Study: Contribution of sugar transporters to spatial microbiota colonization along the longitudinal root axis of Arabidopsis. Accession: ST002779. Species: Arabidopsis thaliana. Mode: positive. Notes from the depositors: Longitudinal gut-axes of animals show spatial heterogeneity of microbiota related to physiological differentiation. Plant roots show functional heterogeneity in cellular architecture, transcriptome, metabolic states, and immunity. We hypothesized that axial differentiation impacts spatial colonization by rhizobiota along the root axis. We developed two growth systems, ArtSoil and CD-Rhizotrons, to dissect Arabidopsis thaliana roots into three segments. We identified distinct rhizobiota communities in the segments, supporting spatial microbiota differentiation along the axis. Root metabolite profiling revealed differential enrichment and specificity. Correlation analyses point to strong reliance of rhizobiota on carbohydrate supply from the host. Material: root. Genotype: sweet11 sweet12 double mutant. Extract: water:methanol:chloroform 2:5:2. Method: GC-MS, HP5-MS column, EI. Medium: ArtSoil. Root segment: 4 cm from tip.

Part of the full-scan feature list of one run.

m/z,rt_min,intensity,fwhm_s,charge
221.1,11.62,1.6e4,2,1
217.1,11.69,2.2e4,2,1
383.2,11.79,2.4e4,2,1
130.0,11.79,1.3e4,10,-
363.1,11.79,2.1e4,2,1
148.1,11.80,2.3e5,2,1
174.1,11.80,1.0e5,2,1
133.1,11.80,1.9e4,2,-
159.1,11.93,2.2e4,2,1
342.1,12.04,4.0e4,1,1
239.0,12.04,2.7e4,1,1
142.1,12.13,1.3e4,1,-
84.1,12.18,1.8e4,2,-
246.1,12.18,3.3e5,2,1
73.1,12.18,9.7e4,2,1
128.1,12.18,6.1e4,2,-
156.1,12.18,4.7e4,2,1
230.1,12.18,3.3e4,2,1
348.1,12.18,2.5e4,2,1
218.1,12.18,1.5e4,2,-
129.0,12.18,1.4e4,2,-
100.0,12.18,1.3e4,2,-
218.1,12.28,2.5e4,2,1
192.1,12.28,1.8e4,2,1
188.1,12.33,2.3e4,2,1
174.1,12.35,1.7e4,2,-
355.1,12.50,4.1e4,2,1
221.1,12.50,1.5e4,2,1
73.1,12.67,1.0e5,2,-
116.1,12.67,8.2e4,1,-
231.1,12.67,7.8e4,2,1
132.1,12.67,4.6e4,1,-
188.1,12.67,4.0e4,2,1
141.1,12.67,4.0e4,2,1
218.1,12.67,1.8e4,2,1
117.1,12.67,1.7e4,2,-
202.0,12.67,1.5e4,2,-
100.0,12.67,1.5e4,2,-
74.1,12.67,1.4e4,2,-
258.1,12.67,1.3e4,2,-
133.0,12.67,1.3e4,2,-
103.0,12.82,1.6e4,2,1
217.1,12.82,1.6e4,2,1
173.1,12.86,4.1e4,2,1
156.1,12.86,2.8e4,2,-
155.1,12.86,2.2e4,2,-
268.1,12.90,2.0e4,2,1
199.1,12.90,4.2e4,2,1
277.2,12.91,2.5e4,2,1
292.2,12.91,1.2e4,2,1
97.1,12.96,1.6e4,2,-
84.1,12.97,2.3e4,2,-
156.1,12.97,1.8e4,2,1
100.1,13.02,2.4e4,2,-
204.1,13.04,8.4e4,2,1
217.1,13.04,8.2e4,2,1
73.1,13.04,7.9e4,2,1
333.1,13.04,2.2e4,1,1
191.1,13.04,1.8e4,1,1
129.1,13.04,1.6e4,2,-
189.0,13.04,1.3e4,2,-
190.1,13.25,1.6e4,2,-
73.1,13.25,2.2e5,2,1
227.1,13.25,1.1e5,2,1
203.1,13.25,9.1e4,2,-
204.1,13.25,5.9e4,2,-
156.1,13.25,4.0e4,2,-
128.1,13.25,2.4e4,2,-
191.1,13.25,2.4e4,2,1
155.1,13.25,2.4e4,2,-
216.1,13.25,2.1e4,2,-
157.0,13.25,1.7e4,2,-
126.0,13.25,1.7e4,2,-
188.1,13.25,1.3e4,2,-
130.1,13.25,1.2e4,3,-
217.1,13.26,2.4e5,2,-
319.1,13.26,1.2e5,2,1
205.1,13.26,1.2e5,2,1
103.0,13.26,8.3e4,2,1
307.1,13.26,7.2e4,2,1
218.1,13.26,6.5e4,2,-
129.0,13.26,5.6e4,2,-
189.1,13.26,5.2e4,2,-
317.2,13.26,4.8e4,2,1
117.0,13.26,3.3e4,2,1
133.0,13.26,2.6e4,2,-
219.1,13.26,2.5e4,2,1
131.0,13.26,2.3e4,3,-
277.1,13.26,2.1e4,2,1
243.1,13.26,1.8e4,2,-
332.2,13.26,1.8e4,2,1
117.0,13.43,1.8e4,2,1
292.1,13.52,1.4e4,2,1
217.1,13.52,2.5e4,2,-
333.1,13.52,1.7e4,2,-
103.0,13.52,1.4e4,3,1
205.1,13.52,2.1e4,2,1
299.1,13.53,3.4e4,2,1
357.1,13.53,3.0e4,2,1
156.1,13.56,5.4e5,2,1
155.1,13.56,2.3e5,2,-
245.1,13.56,1.7e5,2,1
203.1,13.56,6.9e4,2,-
131.0,13.56,4.6e4,2,-
128.1,13.56,4.3e4,2,-
74.1,13.56,3.1e4,2,-
229.1,13.56,3.0e4,2,-
145.1,13.56,2.6e4,2,-
126.1,13.56,2.5e4,2,-
227.1,13.56,2.2e4,2,-
114.0,13.56,2.0e4,2,-
139.1,13.56,1.9e4,2,-
204.1,13.56,1.9e4,2,-
130.0,13.56,1.6e4,2,-
116.0,13.56,1.5e4,2,-
142.0,13.56,1.5e4,2,-
273.1,13.56,1.5e4,2,1
115.0,13.56,1.5e4,2,-
188.1,13.56,1.3e4,2,-
73.1,13.56,2.3e5,2,-
347.2,13.56,4.6e4,2,1
133.0,13.56,2.1e4,3,-
100.0,13.56,2.0e4,2,-
230.1,13.56,1.9e4,2,-
301.1,13.56,1.6e4,2,1
362.2,13.56,1.6e4,2,1
129.0,13.56,1.5e4,3,-
257.1,13.56,1.6e4,2,-
217.1,13.57,2.5e5,1,-
218.1,13.57,6.9e4,2,-
232.1,13.57,2.9e4,2,1
219.1,13.57,2.7e4,2,1
191.1,13.57,1.7e4,2,1
305.1,13.57,1.6e4,1,1
450.2,13.58,2.4e4,1,1
292.1,13.62,1.4e4,2,1
295.1,13.69,1.2e4,2,1
221.1,13.89,1.2e4,2,1
429.1,13.89,2.3e4,2,1
355.1,13.89,1.3e4,2,1
204.1,13.97,3.3e4,2,1
191.0,13.97,1.5e4,2,-
73.1,14.01,7.2e4,3,1
273.1,14.01,1.3e5,2,1
347.1,14.01,3.0e4,2,1
375.1,14.01,2.9e4,2,1
211.0,14.01,1.6e4,2,1
465.2,14.01,1.4e4,2,1
363.1,14.01,2.7e4,2,1
117.0,14.08,1.5e4,3,-
285.2,14.08,1.5e4,2,1
173.0,14.28,3.5e4,2,1
157.0,14.28,2.4e4,2,1
290.1,14.28,1.8e4,2,1
73.1,14.29,7.2e4,3,1
316.1,14.29,2.2e4,2,1
245.1,14.35,2.3e4,5,-
217.1,14.53,3.8e4,2,1
103.0,14.53,3.1e4,2,1
307.1,14.53,3.1e4,2,1
205.1,14.59,2.2e4,2,1
275.1,14.59,1.3e4,2,1
261.1,14.59,2.7e4,2,1
331.2,14.60,2.1e5,2,1
73.1,14.60,1.8e5,2,1
188.1,14.60,7.0e4,2,-
431.2,14.60,5.9e4,1,1
187.1,14.60,5.5e4,2,-
446.2,14.60,5.3e4,1,1
243.1,14.60,4.5e4,2,1
189.1,14.60,4.3e4,2,-
100.0,14.60,3.8e4,2,-
201.1,14.60,2.6e4,2,-
316.1,14.60,2.5e4,1,-
171.1,14.60,2.2e4,2,-
146.1,14.60,2.0e4,2,-
357.1,14.60,1.9e4,2,1
173.0,14.60,1.6e4,2,-
356.1,14.60,1.5e4,2,-
245.1,14.60,1.4e4,2,-
130.0,14.60,1.4e4,2,-
330.1,14.60,1.3e4,2,-
133.0,14.60,1.3e4,3,-
217.1,14.61,3.7e4,3,-
103.1,14.61,2.4e4,3,1
307.1,14.61,2.5e4,2,1
518.3,14.64,1.5e4,2,1
204.1,14.68,4.5e4,2,-
191.1,14.68,2.1e4,2,1
114.0,14.75,1.9e4,2,-
116.1,14.75,1.4e4,2,-
115.0,14.75,1.2e4,2,-
319.2,14.75,2.4e6,2,1
205.1,14.75,1.6e6,2,1
73.1,14.75,1.1e6,2,1
147.1,14.75,9.9e5,2,1
160.1,14.75,8.1e5,2,1
217.1,14.75,6.6e5,2,1
103.1,14.75,2.7e5,2,1
157.0,14.75,2.5e5,2,1
